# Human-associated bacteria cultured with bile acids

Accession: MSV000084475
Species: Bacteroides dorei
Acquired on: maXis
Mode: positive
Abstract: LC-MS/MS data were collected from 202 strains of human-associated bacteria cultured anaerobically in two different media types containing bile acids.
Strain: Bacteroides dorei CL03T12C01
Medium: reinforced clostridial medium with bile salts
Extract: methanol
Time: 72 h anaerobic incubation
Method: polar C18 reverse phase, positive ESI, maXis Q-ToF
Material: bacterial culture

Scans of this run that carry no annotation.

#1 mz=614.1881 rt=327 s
{"peakList": [[99.9869, 0.02], [139.0498, 0.02], [431.1025, 0.03], [435.2545, 0.02], [488.0592, 0.02], [498.1496, 0.08], [528.1237, 0.02], [555.1759, 0.10], [556.1722, 0.02], [557.1608, 1.00], [558.1656, 0.26], [559.1716, 0.08], [567.7756, 0.02], [572.1496, 0.09]]}

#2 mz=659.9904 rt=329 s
{"peakList": [[185.0971, 0.11], [342.9049, 0.06], [414.9659, 0.06], [437.1976, 0.17], [485.1236, 0.07], [535.1602, 0.07], [557.1667, 0.34], [558.1650, 0.07], [615.1912, 0.08], [616.1807, 1.00], [617.1734, 0.51], [618.1860, 0.18], [632.1912, 0.06], [658.1935, 0.07]]}

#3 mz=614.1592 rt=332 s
{"peakList": [[126.9521, 0.02], [294.8746, 0.02], [340.9604, 0.02], [477.0952, 0.03], [543.1638, 0.03], [555.1783, 0.11], [556.1656, 0.04], [557.1031, 0.03], [557.1616, 1.00], [557.2658, 0.03], [558.1678, 0.25], [559.1582, 0.03], [572.1470, 0.07], [573.1554, 0.02]]}

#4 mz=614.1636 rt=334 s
{"peakList": [[325.0134, 0.02], [438.1956, 0.02], [510.1494, 0.04], [543.1392, 0.03], [555.1594, 0.10], [556.1749, 0.02], [557.1620, 1.00], [558.1637, 0.28], [558.5163, 0.02], [559.1658, 0.06], [572.1466, 0.03], [574.1989, 0.02], [586.1636, 0.02], [598.1654, 0.03]]}

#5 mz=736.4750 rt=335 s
{"peakList": [[120.9891, 0.07], [128.9534, 0.07], [205.0098, 0.09], [259.9748, 0.07], [310.1440, 0.08], [313.0089, 0.10], [400.8469, 0.08], [437.1938, 1.00], [438.2042, 0.16], [468.9991, 0.07], [487.7175, 0.07], [490.8118, 0.08], [543.0636, 0.08], [574.7963, 0.08]]}

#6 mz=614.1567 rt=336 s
{"peakList": [[498.1499, 0.07], [499.1492, 0.03], [527.1411, 0.05], [555.1747, 0.04], [557.1644, 1.00], [558.0978, 0.02], [558.1609, 0.29], [559.1745, 0.06], [570.1620, 0.02], [572.1522, 0.06], [573.1537, 0.02], [601.1570, 0.04]]}

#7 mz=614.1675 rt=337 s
{"peakList": [[483.1357, 0.03], [498.1554, 0.08], [510.1670, 0.03], [543.1520, 0.05], [555.1645, 0.05], [555.2436, 0.03], [556.1649, 0.05], [557.1674, 1.00], [558.1653, 0.40], [571.1731, 0.03], [572.1511, 0.17], [586.1638, 0.03], [587.1468, 0.03], [601.1412, 0.03]]}

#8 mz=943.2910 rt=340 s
{"peakList": [[87.0988, 0.09], [196.0227, 0.09], [322.2714, 1.00], [323.2791, 0.37], [339.0292, 0.11], [366.1412, 0.10], [398.8907, 0.08], [408.1621, 0.10], [555.7744, 0.09], [644.0137, 0.27], [645.0164, 0.09], [648.2711, 0.08], [680.9238, 0.11], [704.7789, 0.08]]}

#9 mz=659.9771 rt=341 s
{"peakList": [[129.0661, 0.04], [176.0526, 0.05], [416.8589, 0.06], [527.2111, 0.04], [557.1690, 0.27], [558.1471, 0.04], [559.1489, 0.06], [572.1489, 0.06], [587.1492, 0.03], [616.1761, 1.00], [617.1773, 0.44], [618.1973, 0.04], [619.1804, 0.04], [633.1732, 0.04]]}

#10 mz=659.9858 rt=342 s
{"peakList": [[90.9781, 0.08], [192.9791, 0.07], [216.1442, 0.06], [328.8454, 0.06], [414.8256, 0.07], [557.1678, 0.23], [557.3071, 0.07], [558.1714, 0.16], [616.1791, 1.00], [617.1829, 0.59], [618.1990, 0.11], [632.1718, 0.07], [651.4138, 0.09], [656.1686, 0.09]]}

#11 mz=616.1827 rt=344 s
{"peakList": [[475.9919, 0.02], [477.9832, 0.01], [498.1582, 0.03], [529.1717, 0.02], [555.1658, 0.03], [557.1642, 0.40], [558.0217, 0.02], [558.1669, 0.19], [559.1730, 0.04], [560.1655, 0.01], [572.1544, 0.05], [573.1530, 0.03], [614.1827, 0.07], [616.1769, 1.00]]}

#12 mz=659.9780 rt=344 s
{"peakList": [[148.9562, 0.06], [205.0565, 0.06], [478.9109, 0.07], [498.1451, 0.07], [557.1599, 0.36], [559.1705, 0.11], [570.1780, 0.06], [572.1428, 0.06], [616.1741, 1.00], [616.8931, 0.06], [617.1800, 0.44], [618.1665, 0.06], [619.1771, 0.09], [657.1900, 0.08]]}

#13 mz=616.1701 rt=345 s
{"peakList": [[128.9544, 0.01], [161.0212, 0.01], [339.1311, 0.01], [383.0324, 0.01], [388.8650, 0.01], [555.1537, 0.01], [557.1670, 0.10], [558.1647, 0.03], [559.1667, 0.01], [572.1562, 0.02], [572.9662, 0.01], [614.1714, 0.07], [614.2477, 0.01], [616.1766, 1.00]]}

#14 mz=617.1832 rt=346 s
{"peakList": [[351.9659, 0.07], [393.9696, 0.16], [413.9754, 0.07], [455.9866, 0.07], [475.9928, 0.18], [477.9894, 0.24], [540.0074, 0.44], [557.1627, 1.00], [558.0129, 0.19], [558.1666, 0.37], [573.1528, 0.09], [614.1814, 0.18], [615.1838, 0.10], [617.1801, 0.79]]}

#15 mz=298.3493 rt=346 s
{"peakList": [[82.0687, 0.10], [84.9616, 0.09], [102.9681, 0.13], [170.9636, 0.10], [184.8949, 0.08], [186.2222, 0.46], [203.0292, 0.10], [214.9142, 0.09], [240.2656, 0.08], [254.2880, 0.09], [270.2760, 0.17], [273.8832, 0.08], [282.2773, 0.08], [298.3458, 1.00]]}

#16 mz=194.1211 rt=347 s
{"peakList": [[90.9036, 0.05], [99.0610, 0.05], [107.0479, 0.56], [117.0290, 0.05], [122.0177, 0.06], [127.0842, 0.05], [129.9500, 0.08], [135.0439, 1.00], [140.9511, 0.05], [178.0501, 0.04]]}

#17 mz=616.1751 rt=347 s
{"peakList": [[441.2734, 0.01], [455.9877, 0.03], [498.1549, 0.03], [527.1410, 0.02], [528.1432, 0.02], [540.0089, 0.04], [555.1705, 0.03], [557.1019, 0.02], [557.1628, 0.47], [558.1659, 0.20], [572.1542, 0.07], [573.1440, 0.02], [614.1779, 0.08], [616.1770, 1.00]]}

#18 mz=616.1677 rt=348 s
{"peakList": [[477.9898, 0.02], [498.1525, 0.05], [528.1623, 0.02], [539.9996, 0.02], [543.1511, 0.02], [555.1631, 0.02], [557.0810, 0.02], [557.1613, 0.48], [558.1650, 0.18], [559.1694, 0.07], [572.1493, 0.05], [573.1541, 0.02], [614.1815, 0.09], [616.1758, 1.00]]}

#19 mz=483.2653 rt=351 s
{"peakList": [[128.9542, 0.03], [192.9110, 0.05], [198.9085, 0.04], [200.1001, 0.04], [242.9152, 0.04], [274.8312, 0.04], [291.0155, 0.06], [329.0215, 0.04], [330.9113, 0.06], [437.0884, 0.05], [437.2642, 1.00], [438.2674, 0.28], [439.2728, 0.15], [455.2663, 0.12]]}

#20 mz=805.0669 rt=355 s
{"peakList": [[357.2797, 0.02], [415.2824, 1.00], [416.2866, 0.21], [417.2883, 0.02], [433.2929, 0.17], [434.2963, 0.03]]}

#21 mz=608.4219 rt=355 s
{"peakList": [[247.1732, 0.03], [321.2600, 0.04], [339.2645, 0.04], [357.2788, 1.00], [358.2822, 0.31], [359.2845, 0.05], [394.2693, 0.04], [412.2730, 0.04], [415.2835, 0.04], [431.2494, 0.21], [432.2468, 0.05], [449.2595, 0.20], [450.2618, 0.07], [467.2665, 0.13]]}

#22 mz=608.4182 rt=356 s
{"peakList": [[161.1337, 0.04], [203.1814, 0.04], [339.2696, 0.07], [357.2792, 1.00], [358.2830, 0.24], [394.2556, 0.04], [412.2693, 0.06], [412.7763, 0.06], [415.2823, 0.06], [431.2458, 0.16], [432.2511, 0.06], [449.2540, 0.15], [450.2620, 0.05], [467.2680, 0.18]]}

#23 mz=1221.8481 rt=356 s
{"peakList": [[437.2646, 0.56], [438.2703, 0.11], [439.2697, 0.03], [455.2717, 0.03], [823.5324, 0.03], [824.5409, 0.08], [825.5484, 0.11], [826.5374, 0.03], [827.5410, 0.03], [828.5339, 0.02], [829.5569, 1.00], [830.5571, 0.39], [831.5622, 0.14], [832.5651, 0.05]]}

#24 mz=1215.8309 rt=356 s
{"peakList": [[431.2584, 0.07], [437.2668, 0.29], [438.2771, 0.03], [821.5239, 0.02], [823.5390, 1.00], [824.5417, 0.48], [825.5472, 0.16], [826.5457, 0.04], [827.5291, 0.03], [829.5568, 0.48], [830.5585, 0.12]]}

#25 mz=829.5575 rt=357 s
{"peakList": [[305.1396, 0.03], [357.2803, 0.02], [415.2816, 0.09], [416.2894, 0.03], [437.1989, 0.26], [437.2632, 1.00], [437.3315, 0.02], [438.2020, 0.09], [438.2680, 0.24], [439.2749, 0.10], [455.2743, 0.05], [628.8608, 0.02], [757.5157, 0.03], [829.5511, 0.09]]}

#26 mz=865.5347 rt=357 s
{"peakList": [[80.9486, 0.07], [82.9460, 0.04], [437.2654, 0.30], [437.5039, 0.04], [438.2718, 0.08], [455.2738, 0.05], [473.2410, 1.00], [474.2464, 0.25], [475.2393, 0.35], [476.2460, 0.13], [634.8826, 0.04], [815.1290, 0.04], [825.5394, 0.04], [830.5433, 0.04]]}

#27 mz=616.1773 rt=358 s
{"peakList": [[357.2816, 0.02], [415.2842, 0.01], [429.2064, 0.03], [498.1444, 0.02], [528.1504, 0.02], [543.1523, 0.02], [544.1463, 0.01], [555.1607, 0.03], [557.1630, 0.55], [558.1665, 0.27], [559.1737, 0.06], [572.1605, 0.03], [614.1813, 0.12], [616.1772, 1.00]]}

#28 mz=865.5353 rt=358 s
{"peakList": [[80.9492, 0.10], [299.1933, 0.05], [415.2818, 0.04], [437.2673, 0.27], [438.2620, 0.09], [473.2413, 1.00], [474.2404, 0.21], [475.2334, 0.28], [476.2382, 0.07], [497.2260, 0.05], [523.2826, 0.05], [535.1902, 0.05], [668.1838, 0.05], [824.5479, 0.10]]}

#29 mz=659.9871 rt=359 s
{"peakList": [[437.2575, 0.07], [463.7335, 0.05], [490.2325, 0.06], [495.2207, 0.07], [525.2230, 0.05], [557.1667, 0.23], [558.1678, 0.12], [601.2345, 0.06], [614.1445, 0.06], [616.1755, 1.00], [617.1803, 0.82], [618.1778, 0.16], [632.1666, 0.07], [633.1780, 0.06]]}

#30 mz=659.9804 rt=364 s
{"peakList": [[242.0574, 0.03], [321.8092, 0.03], [436.9890, 0.03], [482.8744, 0.03], [498.7866, 0.05], [557.1646, 0.22], [558.1664, 0.12], [559.1558, 0.04], [614.1578, 0.03], [616.1746, 1.00], [617.1837, 0.56], [618.1740, 0.13], [634.1933, 0.03], [635.1544, 0.03]]}

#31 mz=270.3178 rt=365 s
{"peakList": [[84.9614, 0.06], [95.0488, 0.10], [95.0856, 0.07], [105.0671, 0.05], [109.1235, 0.06], [134.9299, 0.08], [162.9534, 0.06], [175.9017, 0.07], [179.1236, 0.07], [186.2240, 0.23], [207.0486, 0.06], [221.0481, 0.06], [254.2422, 0.05], [270.3163, 1.00]]}

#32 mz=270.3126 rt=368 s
{"peakList": [[90.0561, 0.06], [102.9682, 0.07], [137.0947, 0.06], [154.9489, 0.10], [156.1795, 0.08], [186.2241, 0.25], [204.1269, 0.04], [224.9134, 0.09], [236.2042, 0.10], [270.3160, 1.00]]}

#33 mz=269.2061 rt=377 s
{"peakList": [[87.0437, 0.45], [109.0660, 0.44], [133.1005, 0.56], [137.0979, 0.55], [165.0880, 0.52], [168.0652, 0.44], [186.2211, 1.00], [188.9290, 0.43], [221.0529, 0.77], [234.0709, 0.40], [265.0982, 0.56]]}

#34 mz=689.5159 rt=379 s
{"peakList": [[128.9524, 0.13], [218.9134, 0.07], [226.9521, 0.18], [286.8355, 0.09], [289.0819, 0.08], [322.8879, 0.10], [348.9104, 0.08], [355.2539, 0.07], [424.1910, 0.08], [616.1738, 0.27], [618.1686, 0.13], [647.1677, 0.08], [650.1877, 0.13], [689.5228, 1.00]]}

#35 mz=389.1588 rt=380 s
{"peakList": [[91.0548, 0.13], [153.0757, 0.11], [184.8858, 0.19], [211.0241, 0.67], [213.0190, 0.16], [229.0366, 0.58], [230.0340, 0.12], [247.0477, 1.00], [287.0564, 0.39], [289.0572, 0.11], [305.0623, 0.34], [323.0786, 0.20], [324.0781, 0.25], [325.0527, 0.18]]}

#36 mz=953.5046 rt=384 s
{"peakList": [[216.9244, 0.22], [239.1205, 0.09], [320.8628, 0.13], [378.8813, 0.12], [410.8774, 0.10], [482.8943, 0.10], [556.8751, 0.09], [558.8005, 0.11], [614.1930, 0.17], [616.1761, 1.00], [617.1896, 0.63], [618.1888, 0.12], [619.1838, 0.11], [698.7725, 0.10]]}

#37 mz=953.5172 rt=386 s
{"peakList": [[235.1305, 0.09], [336.9386, 0.13], [378.9090, 0.09], [421.8043, 0.08], [433.8663, 0.09], [461.1849, 0.09], [614.1661, 0.12], [614.2104, 0.07], [616.1803, 1.00], [617.1866, 0.50], [618.1938, 0.13], [676.1360, 0.07], [758.7422, 0.07], [881.7196, 0.08]]}

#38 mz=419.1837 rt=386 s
{"peakList": [[80.9457, 0.08], [82.9398, 0.07], [89.0047, 0.05], [98.9840, 0.10], [110.0580, 0.05], [146.9795, 0.19], [158.9668, 0.06], [159.0936, 0.06], [161.1129, 0.05], [221.0593, 0.12], [241.0883, 0.06], [321.1406, 0.07], [360.3235, 0.07], [419.1814, 1.00]]}

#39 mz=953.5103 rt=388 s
{"peakList": [[200.9497, 0.50], [226.9558, 0.23], [336.9247, 0.10], [360.3214, 0.15], [427.8722, 0.14], [439.1946, 0.09], [542.9036, 0.10], [614.1465, 0.13], [615.2147, 0.15], [616.1814, 0.91], [617.1757, 1.00], [618.1633, 0.14], [646.8955, 0.12], [650.9521, 0.09]]}

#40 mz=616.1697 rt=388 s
{"peakList": [[498.1467, 0.02], [543.1528, 0.01], [555.1672, 0.05], [556.1694, 0.02], [557.1643, 0.50], [558.1685, 0.20], [559.1702, 0.06], [614.1831, 0.05], [616.1778, 1.00]]}

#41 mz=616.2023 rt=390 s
{"peakList": [[498.1516, 0.07], [499.1631, 0.02], [540.0034, 0.03], [543.1533, 0.04], [555.1636, 0.05], [556.1748, 0.03], [557.1627, 1.00], [558.1658, 0.30], [559.1741, 0.06], [572.1509, 0.03], [614.1798, 0.12]]}

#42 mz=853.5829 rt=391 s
{"peakList": [[174.8995, 0.10], [226.9495, 0.26], [296.2603, 0.11], [296.9893, 0.10], [306.9049, 0.11], [380.1696, 0.11], [382.7797, 0.12], [446.9023, 0.23], [485.1032, 0.12], [510.8967, 0.19], [719.0432, 0.10], [793.6588, 0.13], [822.0427, 0.12], [853.5871, 1.00]]}

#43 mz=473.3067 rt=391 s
{"peakList": [[97.0657, 0.08], [142.9589, 0.07], [156.9487, 0.09], [196.9768, 0.08], [200.9508, 0.13], [205.0891, 0.08], [242.2455, 0.06], [253.1445, 0.12], [261.0841, 0.09], [274.1483, 0.08], [360.1532, 0.07], [368.0306, 0.09], [415.2920, 0.09], [473.3119, 1.00]]}

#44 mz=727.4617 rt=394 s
{"peakList": [[204.9891, 0.07], [226.9491, 0.22], [252.8759, 0.14], [352.7971, 0.09], [434.0460, 0.08], [463.2714, 0.08], [464.7527, 0.13], [521.1369, 0.11], [576.1281, 0.09], [593.1640, 0.09], [683.1494, 0.09], [725.2083, 0.11], [725.5613, 0.08], [727.4533, 1.00]]}

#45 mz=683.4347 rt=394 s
{"peakList": [[158.9657, 0.09], [302.8273, 0.10], [520.1514, 0.10], [521.1435, 0.55], [522.1389, 0.12], [539.1550, 0.09], [565.1563, 0.09], [594.1658, 0.26], [596.1859, 0.10], [638.1633, 0.22], [653.8897, 0.09], [656.1716, 0.58], [657.1688, 0.10], [683.4387, 1.00]]}

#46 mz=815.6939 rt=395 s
{"peakList": [[87.1012, 0.02], [137.0624, 0.02], [184.0741, 1.00], [185.0768, 0.11], [192.9201, 0.02], [200.9525, 0.14], [310.9352, 0.04], [336.9300, 0.03], [376.2362, 0.02], [395.2074, 0.03], [403.9583, 0.02], [404.9112, 0.03], [423.1818, 0.02], [426.8691, 0.03]]}

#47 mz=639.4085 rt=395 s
{"peakList": [[132.9919, 0.05], [140.0658, 0.05], [229.0259, 0.06], [230.9633, 0.06], [259.0619, 0.07], [283.2632, 0.07], [302.7996, 0.06], [325.2959, 0.05], [355.2514, 0.05], [357.1794, 0.05], [426.0290, 0.07], [437.2032, 0.05], [458.9307, 0.06], [639.4069, 1.00]]}

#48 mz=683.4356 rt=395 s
{"peakList": [[125.0612, 0.07], [226.9516, 0.06], [285.0106, 0.06], [286.0674, 0.06], [498.1516, 0.06], [521.1399, 0.25], [579.1728, 0.08], [594.1723, 0.19], [616.1710, 0.07], [616.2460, 0.06], [639.1625, 0.07], [656.1797, 0.20], [678.1569, 0.08], [683.4340, 1.00]]}

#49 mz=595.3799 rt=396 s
{"peakList": [[184.8922, 0.19], [192.1065, 0.06], [200.9553, 0.08], [227.0642, 0.07], [252.8818, 0.07], [253.8842, 0.11], [280.9207, 0.10], [336.9250, 0.05], [356.8534, 0.06], [400.9962, 0.07], [410.7932, 0.05], [563.3518, 0.05], [592.3892, 0.06], [595.3813, 1.00]]}

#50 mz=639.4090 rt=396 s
{"peakList": [[86.0984, 0.11], [158.9644, 0.15], [162.9112, 0.09], [174.9534, 0.08], [252.8795, 0.11], [330.9230, 0.10], [415.7728, 0.09], [441.0247, 0.10], [447.2897, 0.08], [505.2498, 0.12], [507.3037, 0.09], [530.2156, 0.09], [595.1879, 0.12], [639.4099, 1.00]]}

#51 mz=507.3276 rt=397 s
{"peakList": [[184.8980, 0.07], [209.0755, 0.07], [241.1606, 0.06], [243.1236, 0.11], [254.2877, 0.09], [322.1320, 0.09], [335.2113, 0.06], [369.2234, 0.07], [413.1996, 0.07], [421.2180, 0.07], [456.1629, 0.08], [461.2734, 0.06], [505.3469, 0.07], [507.3260, 1.00]]}

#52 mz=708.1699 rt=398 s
{"peakList": [[226.9532, 0.35], [255.0133, 0.26], [313.1154, 0.30], [317.2079, 0.34], [521.1376, 0.35], [576.1326, 0.33], [594.1754, 0.30], [618.1246, 0.31], [639.4335, 0.31], [678.1479, 0.53], [679.1589, 0.55], [683.3949, 0.26], [688.3091, 0.23], [708.1725, 1.00]]}

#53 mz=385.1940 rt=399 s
{"peakList": [[177.1248, 0.07], [184.8874, 0.10], [233.2311, 0.05], [283.2615, 0.08], [317.2083, 1.00], [318.2091, 0.18], [328.0243, 0.06], [331.1353, 0.05], [336.3425, 0.03], [383.2722, 0.03]]}

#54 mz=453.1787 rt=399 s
{"peakList": [[97.1022, 0.14], [136.0180, 0.08], [184.8907, 0.09], [196.9249, 0.08], [224.8787, 0.09], [271.1998, 0.07], [317.2085, 1.00], [318.2112, 0.15], [320.2193, 0.08], [377.1547, 0.09], [381.3300, 0.12], [383.3297, 0.07], [416.2711, 0.10], [450.2502, 0.08]]}

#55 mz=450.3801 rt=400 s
{"peakList": [[90.9747, 0.14], [104.9938, 0.13], [156.9489, 0.11], [158.9625, 0.14], [171.0612, 0.14], [222.1250, 0.17], [265.1710, 0.16], [285.0034, 0.09], [317.2073, 1.00], [318.2141, 0.23], [343.2313, 0.19], [354.7925, 0.12], [383.2464, 0.09], [404.3404, 0.10]]}

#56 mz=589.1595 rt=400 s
{"peakList": [[83.8890, 0.04], [164.0258, 0.04], [184.0686, 0.04], [184.8889, 0.08], [245.0669, 0.05], [252.8783, 0.11], [260.0049, 0.03], [315.1945, 0.05], [317.2062, 1.00], [318.2112, 0.12], [386.8542, 0.04], [475.9828, 0.04], [509.2373, 0.04], [559.1029, 0.04]]}

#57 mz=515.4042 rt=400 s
{"peakList": [[83.0601, 1.00], [84.0623, 0.13], [128.9529, 0.13], [140.0975, 0.05], [173.0636, 0.05], [175.1470, 0.05], [184.9802, 0.08], [200.9655, 0.08], [224.8845, 0.07], [262.8927, 0.06], [311.1830, 0.05], [314.0947, 0.07], [317.2010, 0.10], [513.2891, 0.05]]}

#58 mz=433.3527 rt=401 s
{"peakList": [[90.9772, 1.00], [140.9686, 0.12], [158.9640, 0.48], [159.9701, 0.09], [162.9955, 0.08], [184.8902, 0.59], [195.0082, 0.08], [226.9470, 0.14], [227.0208, 0.09], [250.8821, 0.09], [252.8805, 0.12], [367.2062, 0.08], [430.3307, 0.12], [431.2463, 0.08]]}

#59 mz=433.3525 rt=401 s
{"peakList": [[82.9455, 0.08], [90.9756, 1.00], [135.0768, 0.11], [146.0833, 0.09], [158.9647, 0.24], [184.8888, 0.91], [185.8930, 0.19], [213.1125, 0.10], [226.9536, 0.15], [254.8951, 0.07], [262.8801, 0.11], [267.0391, 0.06], [348.9970, 0.08], [389.2332, 0.05]]}

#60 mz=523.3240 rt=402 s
{"peakList": [[104.1068, 0.10], [185.8921, 0.18], [212.2350, 0.11], [214.9859, 0.11], [224.8803, 0.18], [234.1037, 0.12], [252.8759, 0.26], [317.1944, 0.12], [335.1872, 0.11], [384.9516, 0.10], [407.1820, 0.10], [409.2438, 0.11], [455.3338, 1.00], [456.3398, 0.21]]}

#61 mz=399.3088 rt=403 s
{"peakList": [[127.0418, 0.13], [218.1454, 0.04], [264.2747, 0.06], [288.1220, 0.08], [297.2418, 0.06], [299.1556, 0.07], [301.0732, 0.06], [303.1672, 0.08], [329.2011, 0.08], [341.2643, 0.09], [396.9928, 0.06], [399.3088, 1.00]]}

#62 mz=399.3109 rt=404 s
{"peakList": [[165.0933, 0.09], [184.0762, 0.07], [184.8866, 0.07], [210.9982, 0.09], [216.1165, 0.07], [218.9917, 0.04], [285.0815, 0.08], [315.1689, 0.06], [331.2187, 0.19], [379.3093, 0.06], [397.1791, 0.09], [399.3072, 1.00]]}

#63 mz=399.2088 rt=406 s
{"peakList": [[90.9735, 0.09], [184.8844, 0.09], [185.0834, 0.09], [224.8863, 0.09], [228.9502, 0.09], [262.0774, 0.06], [295.1064, 0.09], [304.8681, 0.09], [330.7739, 0.05], [331.2256, 1.00], [332.2226, 0.35], [399.2127, 0.06]]}

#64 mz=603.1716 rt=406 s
{"peakList": [[128.9525, 0.12], [200.9501, 0.09], [200.9783, 0.08], [266.1762, 0.06], [284.8138, 0.06], [330.2432, 0.05], [331.2216, 1.00], [332.2267, 0.13], [346.7867, 0.06], [399.2128, 0.08], [418.7895, 0.05], [472.8441, 0.07], [544.1684, 0.07], [545.1868, 0.06]]}

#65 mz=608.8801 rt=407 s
{"peakList": [[128.9554, 0.08], [158.9671, 0.06], [175.1332, 0.06], [184.8922, 0.12], [200.9517, 1.00], [226.9489, 0.09], [272.9503, 0.06], [336.9309, 0.25], [404.9130, 0.06], [427.9811, 0.06], [480.9476, 0.07], [555.1783, 0.12], [583.8791, 0.06], [605.4276, 0.10]]}

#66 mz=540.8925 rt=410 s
{"peakList": [[120.0809, 0.05], [128.9529, 0.07], [184.8916, 0.05], [200.9533, 1.00], [252.8756, 0.10], [256.2631, 0.21], [274.2769, 0.13], [283.2617, 0.05], [283.2854, 0.05], [284.2964, 0.28], [311.2923, 0.11], [336.9312, 0.09], [343.2275, 0.06], [538.4481, 0.06]]}

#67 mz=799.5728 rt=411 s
{"peakList": [[93.0714, 0.10], [121.0307, 0.11], [184.0731, 0.45], [200.9527, 0.16], [226.9509, 0.35], [352.8440, 0.10], [355.2617, 1.00], [356.2627, 0.14], [388.8506, 0.16], [456.8465, 0.17], [462.8792, 0.13], [576.1127, 0.12], [678.1362, 0.30], [728.1210, 0.12]]}

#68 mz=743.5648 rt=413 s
{"peakList": [[125.9242, 0.09], [149.1359, 0.08], [158.9654, 0.09], [200.9520, 1.00], [217.1863, 0.11], [226.9480, 0.15], [264.9296, 0.09], [275.1930, 0.08], [336.8510, 0.08], [336.9225, 0.28], [369.0146, 0.08], [404.9138, 0.14], [472.9190, 0.08], [743.5662, 0.74]]}

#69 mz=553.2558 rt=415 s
{"peakList": [[80.9474, 0.05], [90.9774, 0.02], [158.9645, 0.06], [200.0932, 0.02], [226.9535, 0.06], [284.8552, 0.02], [357.0676, 0.02], [394.2798, 0.03], [419.1875, 0.09], [437.2586, 0.03], [550.6279, 0.17], [551.3360, 0.05], [551.6414, 0.06], [553.2566, 1.00]]}

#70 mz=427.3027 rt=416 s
{"peakList": [[90.9768, 0.53], [125.0618, 0.08], [127.1129, 0.05], [158.9635, 0.41], [171.1055, 0.06], [179.0673, 0.06], [186.8934, 0.07], [226.9528, 0.15], [234.1055, 0.07], [301.1388, 0.11], [351.1881, 0.07], [383.2581, 0.05], [425.2784, 0.20], [427.3052, 1.00]]}

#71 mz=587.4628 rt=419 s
{"peakList": [[83.0609, 1.00], [140.0654, 0.08], [158.0182, 0.09], [184.8894, 0.11], [200.9563, 0.09], [242.8494, 0.19], [244.0296, 0.09], [248.8850, 0.08], [272.0224, 0.08], [283.2687, 0.08], [552.7913, 0.08], [558.0259, 0.08], [583.8825, 0.08], [584.3378, 0.07]]}

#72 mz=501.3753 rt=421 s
{"peakList": [[90.9762, 1.00], [128.9558, 0.05], [158.9639, 0.81], [159.9678, 0.10], [184.8913, 0.19], [226.9521, 0.55], [250.0186, 0.07], [252.8791, 0.29], [320.8650, 0.05], [322.3384, 0.05], [435.2332, 0.08], [437.2583, 0.05], [438.2320, 0.05], [501.3741, 0.92]]}

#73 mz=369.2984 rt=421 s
{"peakList": [[95.0858, 0.05], [132.1005, 0.05], [151.1507, 0.05], [163.0346, 0.06], [175.0736, 0.05], [184.8893, 0.31], [250.2527, 0.05], [252.8710, 0.05], [280.2592, 0.05], [284.2982, 0.13], [285.0095, 0.06], [337.2920, 0.05], [344.2721, 0.05], [369.2968, 1.00]]}

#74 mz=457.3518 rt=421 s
{"peakList": [[142.9734, 0.03], [156.9928, 0.03], [171.0007, 0.05], [184.8906, 0.15], [185.8907, 0.04], [190.0187, 0.04], [205.1102, 0.04], [240.9904, 0.03], [252.8760, 0.04], [299.1624, 0.05], [432.3134, 0.03], [437.2137, 0.03], [455.3324, 0.16], [457.3523, 1.00]]}
